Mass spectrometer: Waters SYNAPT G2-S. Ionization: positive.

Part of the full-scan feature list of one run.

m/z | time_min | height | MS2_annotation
794.685 | 13.59 | 7.6e2 |
301.285 | 13.59 | 6.3e2 |
468.378 | 13.59 | 5.9e2 |
593.339 | 13.60 | 5.7e2 |
817.576 | 13.60 | 5.6e2 |
955.693 | 13.61 | 5.1e2 |
927.727 | 13.61 | 6.2e2 |
663.462 | 13.61 | 6.1e2 |
956.746 | 13.61 | 5.5e2 |
589.482 | 13.61 | 5.4e2 |
910.710 | 13.62 | 6.2e2 |
615.488 | 13.62 | 5.9e2 |
766.647 | 13.62 | 5.7e2 |
179.071 | 13.62 | 8.3e2 |
721.503 | 13.62 | 5.2e2 |
161.060 | 13.65 | 1.2e4 | C10H9O2+
468.392 | 13.65 | 5.3e2 |
385.292 | 13.65 | 5.1e2 |
443.335 | 13.66 | 6.1e2 |
927.717 | 13.66 | 9.1e2 |
575.496 | 13.66 | 6.8e2 |
925.693 | 13.66 | 6.8e2 |
467.373 | 13.67 | 8.0e2 |
604.601 | 13.67 | 7.0e2 |
577.509 | 13.67 | 6.7e2 |
134.069 | 13.67 | 5.7e2 |
297.241 | 13.67 | 5.2e2 |
133.065 | 13.67 | 2.8e3 |
280.097 | 13.67 | 8.2e2 |
881.679 | 13.67 | 5.5e2 |
929.751 | 13.67 | 5.5e2 |
311.256 | 13.68 | 7.0e2 |
930.746 | 13.68 | 6.7e2 |
482.407 | 13.68 | 6.2e2 |
702.535 | 13.68 | 5.8e2 |
928.720 | 13.69 | 5.1e2 |
625.364 | 13.70 | 9.8e2 |
615.489 | 13.70 | 6.7e2 |
633.636 | 13.70 | 6.3e2 |
928.695 | 13.70 | 5.5e2 |
